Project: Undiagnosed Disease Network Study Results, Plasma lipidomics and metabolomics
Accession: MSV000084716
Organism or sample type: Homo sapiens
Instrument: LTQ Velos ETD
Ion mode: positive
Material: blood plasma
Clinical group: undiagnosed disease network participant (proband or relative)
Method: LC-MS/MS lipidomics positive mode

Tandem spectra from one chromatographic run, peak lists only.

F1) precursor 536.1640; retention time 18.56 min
147.066 [0.15]
149.045 [0.43]
167.055 [0.05]
221.084 [0.13]
223.064 [0.10]
281.051 [1.00]
299.061 [0.61]
326.965 [0.12]
341.017 [0.16]
344.976 [0.16]
359.028 [0.11]
415.036 [0.52]

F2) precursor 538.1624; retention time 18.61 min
147.066 [0.30]
149.045 [0.76]
150.044 [0.08]
151.041 [0.25]
167.055 [0.07]
221.084 [0.17]
223.077 [0.10]
225.046 [0.05]
225.055 [0.05]
281.051 [0.87]
282.051 [0.41]
283.048 [1.00]
299.061 [0.54]
300.061 [0.23]
301.059 [0.69]
326.964 [0.06]
327.965 [0.06]
328.963 [0.17]
341.019 [0.07]
342.019 [0.05]
343.015 [0.21]
344.975 [0.09]
345.978 [0.05]
346.974 [0.23]
361.025 [0.12]
415.037 [0.08]
416.036 [0.13]
417.034 [0.72]

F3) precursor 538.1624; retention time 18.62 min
281.061 [0.09]
281.975 [0.05]
283.115 [0.10]
505.103 [0.41]
520.162 [0.08]
521.083 [1.00]

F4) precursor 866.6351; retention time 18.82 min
355.125 [0.12]
356.059 [0.05]
357.090 [0.06]
431.115 [0.04]
808.591 [1.00]
817.003 [0.23]
831.115 [0.10]

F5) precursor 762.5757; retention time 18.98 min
184.073 [1.00]
185.077 [0.42]
186.078 [0.44]
187.081 [0.10]

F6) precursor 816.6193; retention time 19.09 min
184.076 [0.07]
631.615 [0.08]
674.785 [0.10]
675.589 [0.21]
757.659 [0.16]
758.532 [1.00]

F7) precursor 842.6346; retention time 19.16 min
146.982 [0.24]
184.073 [1.00]
637.515 [0.09]
659.500 [0.63]
783.490 [0.07]

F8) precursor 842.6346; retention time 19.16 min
184.012 [0.04]
659.574 [0.13]
783.442 [1.00]
784.578 [0.32]

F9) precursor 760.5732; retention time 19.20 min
183.994 [1.00]
184.976 [0.30]
185.966 [0.11]

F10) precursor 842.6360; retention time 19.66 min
184.060 [0.24]
458.302 [0.11]
550.356 [0.05]
657.698 [0.05]
659.514 [0.06]
782.520 [0.12]
783.451 [1.00]
784.532 [0.78]
790.202 [0.04]
824.769 [0.05]

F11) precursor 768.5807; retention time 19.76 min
184.032 [1.00]
185.038 [0.26]
186.139 [0.09]
527.345 [0.07]
528.299 [0.04]
627.525 [0.22]
709.402 [0.16]

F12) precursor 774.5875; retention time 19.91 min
183.998 [1.00]
184.992 [0.25]
186.005 [0.07]
385.138 [0.05]
390.206 [0.16]

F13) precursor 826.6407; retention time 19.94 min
184.108 [0.12]
222.281 [0.06]
462.274 [0.09]
464.329 [0.09]
478.501 [0.06]
544.212 [0.06]
546.562 [0.06]
557.765 [0.06]
560.560 [0.10]
603.533 [0.55]
639.577 [0.06]
641.572 [0.06]
643.492 [0.07]
685.591 [0.06]
741.685 [0.11]
764.529 [0.16]
766.608 [0.23]
767.455 [1.00]
768.630 [0.32]
769.370 [0.07]
780.651 [0.09]
791.694 [0.07]
792.470 [0.13]
794.495 [0.17]
796.494 [0.09]
797.547 [0.06]
807.886 [0.12]
808.697 [0.26]

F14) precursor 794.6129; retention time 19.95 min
183.996 [0.71]
611.460 [0.22]
735.379 [1.00]

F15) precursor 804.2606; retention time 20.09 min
237.004 [0.26]
533.021 [0.05]
754.490 [0.18]
755.139 [1.00]

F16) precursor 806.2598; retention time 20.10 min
184.073 [0.08]
237.079 [1.00]
238.080 [0.27]
239.076 [0.25]
311.098 [0.06]

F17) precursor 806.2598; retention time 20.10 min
237.025 [0.18]
238.023 [0.06]
239.021 [0.06]
747.354 [0.08]
755.644 [0.06]
756.505 [0.21]
757.148 [1.00]

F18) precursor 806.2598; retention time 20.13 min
184.073 [0.34]
237.079 [1.00]
238.080 [0.49]
239.076 [0.69]
240.077 [0.13]
241.072 [0.06]
311.097 [0.04]
313.095 [0.05]

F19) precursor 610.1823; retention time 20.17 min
147.066 [0.05]
149.045 [0.14]
221.084 [0.32]
239.095 [0.09]
266.999 [0.11]
281.051 [0.22]
285.010 [0.20]
299.061 [0.12]
355.070 [1.00]
400.984 [0.16]
415.037 [0.11]
418.995 [0.04]

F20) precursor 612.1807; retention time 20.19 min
147.066 [0.08]
149.045 [0.23]
151.042 [0.05]
221.084 [0.36]
222.085 [0.11]
223.081 [0.16]
239.095 [0.10]
266.999 [0.12]
267.999 [0.05]
268.996 [0.08]
281.051 [0.21]
282.051 [0.08]
283.048 [0.14]
285.010 [0.18]
286.010 [0.08]
287.007 [0.13]
299.062 [0.12]
300.062 [0.06]
301.059 [0.09]
355.070 [0.68]
356.070 [0.48]
357.067 [1.00]
400.983 [0.07]
401.985 [0.07]
402.982 [0.18]
416.037 [0.05]
417.035 [0.14]
420.993 [0.05]

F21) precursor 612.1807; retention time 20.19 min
221.007 [0.05]
280.975 [0.05]
282.961 [0.05]
355.004 [0.73]
356.009 [0.56]
356.978 [1.00]
373.017 [0.05]
579.006 [0.08]

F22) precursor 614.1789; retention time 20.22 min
147.066 [0.06]
149.045 [0.17]
151.041 [0.11]
221.084 [0.30]
222.085 [0.13]
223.081 [0.29]
241.092 [0.07]
268.996 [0.11]
281.051 [0.09]
282.051 [0.08]
283.048 [0.19]
284.048 [0.07]
285.010 [0.08]
286.009 [0.08]
287.006 [0.19]
288.008 [0.07]
299.062 [0.05]
301.059 [0.14]
355.069 [0.21]
356.070 [0.30]
357.067 [1.00]
358.067 [0.48]
359.065 [0.60]
402.981 [0.11]
403.982 [0.08]
404.981 [0.16]
417.034 [0.09]
419.032 [0.11]

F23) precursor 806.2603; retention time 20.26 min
184.073 [0.04]
237.079 [1.00]
238.080 [0.27]
239.075 [0.27]
311.097 [0.05]

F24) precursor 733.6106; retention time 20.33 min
184.073 [1.00]
185.077 [0.28]
186.077 [0.11]

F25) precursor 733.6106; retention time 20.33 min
184.020 [1.00]
185.056 [0.36]
186.086 [0.10]
715.697 [0.20]

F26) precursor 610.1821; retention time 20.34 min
147.065 [0.05]
149.045 [0.14]
221.084 [0.32]
239.095 [0.09]
266.999 [0.12]
281.051 [0.21]
285.009 [0.20]
299.061 [0.13]
355.070 [1.00]
400.984 [0.15]
415.037 [0.11]
418.994 [0.05]

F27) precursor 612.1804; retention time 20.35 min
147.065 [0.06]
149.045 [0.18]
151.041 [0.04]
221.084 [0.36]
222.085 [0.09]
223.081 [0.16]
239.095 [0.10]
266.999 [0.11]
267.999 [0.04]
268.995 [0.08]
281.051 [0.15]
282.051 [0.07]
283.048 [0.14]
285.009 [0.18]
286.010 [0.06]
287.006 [0.14]
299.060 [0.09]
301.059 [0.07]
355.069 [0.64]
356.070 [0.33]
357.067 [1.00]
400.983 [0.06]
401.982 [0.05]
402.981 [0.19]
417.034 [0.14]
420.993 [0.04]

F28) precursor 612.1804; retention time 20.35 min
221.063 [0.05]
354.997 [0.53]
355.996 [0.40]
356.980 [1.00]
372.993 [0.05]
579.014 [0.07]

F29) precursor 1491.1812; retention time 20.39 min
731.490 [0.58]
732.505 [0.48]
760.473 [0.95]
761.515 [0.77]
774.498 [0.09]
775.592 [0.08]
943.506 [0.85]
944.526 [1.00]

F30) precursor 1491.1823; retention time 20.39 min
731.521 [0.54]
760.502 [0.86]
774.512 [0.09]
943.500 [1.00]

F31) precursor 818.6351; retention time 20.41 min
184.115 [0.20]
759.642 [0.13]
760.580 [1.00]

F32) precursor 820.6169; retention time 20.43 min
184.008 [1.00]
637.518 [0.07]
761.450 [0.28]
762.547 [0.04]
782.515 [0.17]

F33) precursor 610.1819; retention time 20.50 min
147.065 [0.08]
149.045 [0.21]
221.084 [0.41]
239.095 [0.13]
266.999 [0.18]
281.051 [0.27]
285.010 [0.31]
299.061 [0.17]
326.965 [0.05]
344.977 [0.05]
355.070 [1.00]
400.984 [0.23]
415.037 [0.09]
418.995 [0.06]

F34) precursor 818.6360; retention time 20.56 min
184.050 [0.29]
504.300 [0.34]
505.372 [0.19]
506.349 [0.31]
507.332 [0.11]
526.381 [0.12]
527.417 [0.08]
633.590 [0.67]
634.448 [0.07]
635.540 [0.11]
665.718 [0.10]
675.804 [0.32]
676.682 [0.32]
677.592 [0.63]
758.700 [0.11]
759.512 [1.00]
760.615 [0.64]
788.951 [0.06]

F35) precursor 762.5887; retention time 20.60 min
183.986 [1.00]
185.003 [0.27]
185.966 [0.12]
378.261 [0.10]

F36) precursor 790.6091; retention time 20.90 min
183.990 [1.00]
185.007 [0.53]
186.017 [0.42]
186.976 [0.11]
649.506 [0.08]
747.484 [0.07]

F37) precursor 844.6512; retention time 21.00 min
184.016 [0.20]
550.321 [0.05]
785.420 [0.14]
786.578 [1.00]

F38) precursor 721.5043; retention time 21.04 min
167.089 [0.29]
184.053 [1.00]
219.099 [0.12]
269.213 [0.13]
343.187 [0.12]
491.318 [0.07]
571.117 [0.07]
579.523 [0.31]
596.801 [0.07]
597.646 [0.33]
603.586 [0.16]
634.387 [0.08]
648.618 [0.14]
661.423 [0.53]
662.117 [0.08]
663.492 [0.29]
674.420 [0.10]
687.265 [0.14]
703.279 [0.10]

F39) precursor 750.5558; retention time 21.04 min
92.056 [0.04]
119.085 [0.05]
146.982 [1.00]
184.073 [0.51]
185.077 [0.12]
359.259 [0.11]
361.273 [0.07]
387.287 [0.10]
392.303 [0.05]
551.316 [0.07]
603.534 [0.10]
604.538 [0.32]
607.413 [0.05]
625.518 [0.14]
626.521 [0.38]

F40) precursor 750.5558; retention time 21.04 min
184.043 [0.08]
364.227 [0.09]
387.248 [0.06]
390.207 [0.14]
392.225 [0.19]
603.568 [0.05]
625.484 [0.86]
626.497 [1.00]
663.474 [0.17]
732.451 [0.05]

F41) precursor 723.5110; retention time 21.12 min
184.026 [0.12]
186.072 [0.05]
429.308 [0.07]
577.514 [0.05]
598.493 [0.13]
599.443 [1.00]
625.479 [0.13]
647.422 [0.04]
663.484 [0.16]
664.427 [0.44]
679.407 [0.05]
700.927 [0.04]
705.313 [0.21]
706.520 [0.11]

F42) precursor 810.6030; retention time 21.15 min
184.003 [1.00]
184.942 [0.05]
626.450 [0.13]
627.470 [0.04]
749.545 [0.07]
750.465 [0.82]
751.444 [0.30]
792.604 [0.06]

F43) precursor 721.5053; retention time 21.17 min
184.073 [1.00]
185.077 [0.30]
186.078 [0.15]

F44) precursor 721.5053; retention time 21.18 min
183.990 [1.00]
185.005 [0.22]
186.073 [0.11]
479.305 [0.05]
480.248 [0.09]
721.498 [0.09]

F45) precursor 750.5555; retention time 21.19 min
184.064 [0.88]
185.160 [0.28]
186.144 [0.06]
359.300 [0.13]
361.323 [0.20]
364.252 [0.16]
387.346 [0.06]
390.259 [1.00]
392.300 [0.44]
587.225 [0.09]
603.478 [0.26]
604.334 [0.09]
609.622 [0.08]
610.330 [0.06]
625.660 [0.14]
626.591 [0.99]
663.585 [0.22]
707.524 [0.36]
729.291 [0.05]
732.490 [0.17]

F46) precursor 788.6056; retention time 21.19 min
184.073 [1.00]
185.077 [0.21]
186.078 [0.08]

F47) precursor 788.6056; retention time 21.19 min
184.014 [1.00]
185.013 [0.22]
186.022 [0.07]
504.145 [0.07]

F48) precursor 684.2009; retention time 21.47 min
147.066 [0.09]
149.045 [0.28]
207.032 [0.10]
221.084 [0.45]
223.064 [0.06]
225.043 [0.25]
239.095 [0.13]
266.999 [0.10]
281.051 [0.18]
285.010 [0.16]
299.062 [0.12]
341.018 [1.00]
355.070 [0.66]
359.029 [0.64]
400.984 [0.17]
418.995 [0.05]
429.088 [0.43]
475.003 [0.08]

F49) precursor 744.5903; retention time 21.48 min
183.991 [0.99]
504.388 [0.09]
603.455 [1.00]
684.449 [0.11]
685.519 [0.16]

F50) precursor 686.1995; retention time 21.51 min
147.065 [0.19]
149.045 [0.54]
207.032 [0.19]
221.084 [0.72]
222.085 [0.18]
223.080 [0.24]
225.043 [0.45]
227.039 [0.13]
239.095 [0.16]
266.999 [0.16]
281.051 [0.19]
283.048 [0.15]
285.009 [0.24]
287.007 [0.15]
299.061 [0.15]
341.017 [0.98]
342.018 [0.57]
343.015 [1.00]
355.069 [0.54]
356.070 [0.31]
357.067 [0.64]
359.028 [0.65]
360.029 [0.36]
361.025 [0.71]
402.981 [0.24]
429.088 [0.21]
430.088 [0.16]
431.086 [0.40]

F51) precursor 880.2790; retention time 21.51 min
163.060 [0.04]
223.064 [0.05]
237.079 [1.00]
238.080 [0.26]
239.076 [0.23]
311.098 [0.05]
